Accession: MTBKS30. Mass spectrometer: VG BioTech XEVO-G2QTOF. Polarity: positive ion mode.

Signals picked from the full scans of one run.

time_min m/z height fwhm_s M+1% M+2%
8.99 188.957 2.0e2 20 - -
9.00 469.260 2.2e2 3 - -
9.00 337.267 1.4e2 3 - -
9.01 297.242 2.4e2 1 - -
9.01 655.243 1.7e2 5 - -
9.01 469.251 1.5e2 1 - -
9.01 149.930 1.4e2 5 - -
9.01 224.163 3.8e2 15 - -
9.01 113.016 3.0e2 9 - -
9.02 163.040 3.4e2 2 - -
9.02 435.249 2.8e2 2 - -
9.02 112.520 2.5e2 1 - -
9.02 498.322 4.1e2 3 - -
9.02 279.229 2.2e2 2 - -
9.02 186.977 2.1e2 3 - -
9.03 499.325 2.5e2 3 - -
9.03 176.095 1.8e2 1 - -
9.03 267.173 3.8e2 3 - -
9.03 470.287 3.3e2 2 - -
9.03 91.504 2.1e2 3 - -
9.03 491.219 2.0e2 3 - -
9.03 227.201 1.6e2 1 - -
9.03 112.519 2.4e2 7 - -
9.03 436.260 2.0e2 2 - -
9.03 141.983 1.9e2 7 - -
9.03 135.080 1.7e2 2 - -
9.03 91.508 1.6e2 2 - -
9.04 435.258 2.5e2 3 - -
9.04 470.303 1.7e2 4 - -
9.04 417.241 1.6e2 3 - -
9.04 140.998 1.4e2 1 - -
9.04 139.987 4.8e2 10 - -
9.04 111.520 4.4e2 10 - -
9.04 279.242 1.7e2 2 - -
9.04 90.509 1.6e2 7 - -
9.04 469.248 1.5e2 1 - -
9.05 498.332 2.5e2 2 - -
9.05 153.124 2.1e2 2 - -
9.05 128.105 1.5e2 4 - -
9.05 142.121 5.4e2 2 - -
9.05 284.912 1.3e2 1 - -
9.06 186.982 2.4e2 9 - -
9.06 435.238 1.7e2 1 - -
9.06 190.957 1.3e2 2 - -
9.06 110.023 2.4e2 3 - -
9.07 158.002 2.5e2 3 - -
9.07 284.332 4.1e2 6 - -
9.08 91.500 1.5e2 7 - -
9.08 130.008 1.4e2 3 - -
9.10 945.356 3.6e2 2 - -
9.10 338.286 2.2e2 4 - -
9.11 111.523 3.9e2 5 - -
9.11 338.270 2.3e2 5 - -
9.12 184.075 3.6e2 7 - -
9.12 135.081 1.5e2 10 - -
9.15 158.958 1.8e2 13 - -
9.15 945.378 1.6e2 4 - -
9.15 288.632 5.0e2 5 - -
9.15 240.102 2.1e2 7 - -
9.15 289.634 1.9e2 5 - -
9.16 287.129 2.5e2 9 54 -
9.16 523.357 2.2e2 4 - -
9.16 251.203 1.6e2 5 - -
9.19 279.231 5.4e2 8 - -
9.19 515.321 3.8e2 5 - -
9.19 527.230 2.4e2 5 - -
9.19 269.171 2.4e2 7 - -
9.19 277.138 2.0e2 5 - -
9.19 163.147 1.9e2 5 - -
9.19 545.788 1.6e2 6 - -
9.20 286.124 6.5e2 6 - -
9.20 262.228 5.9e2 5 - -
9.20 243.210 5.8e2 5 - -
9.20 544.282 5.4e2 4 43 -
9.20 543.782 3.8e2 5 - -
9.20 139.990 2.8e2 4 - -
9.20 229.145 2.6e2 7 - -
9.20 546.791 2.2e2 5 - -
9.20 571.250 1.8e2 4 - -
9.22 135.116 1.3e2 6 - -
9.23 498.308 3.0e2 6 - -
9.23 309.202 2.4e2 4 - -
9.25 281.252 2.0e2 4 - -
9.28 90.504 3.8e2 12 - -
9.28 91.501 2.5e2 3 - -
9.28 148.062 1.8e2 5 - -
9.28 281.242 1.8e2 3 - -
9.28 130.008 1.5e2 7 - -
9.28 158.956 1.3e2 4 - -
9.28 163.038 2.2e2 3 - -
9.28 128.108 1.5e2 3 - -
9.29 153.131 1.6e2 5 - -
9.29 213.184 1.3e2 8 - -
9.29 94.045 1.3e2 3 - -
9.30 135.079 1.3e2 2 - -
9.32 452.243 2.0e2 3 - -
9.32 223.987 1.9e2 4 - -
9.33 140.995 2.2e2 3 - -
9.33 532.326 2.1e2 6 - -
9.33 135.081 1.4e2 4 - -
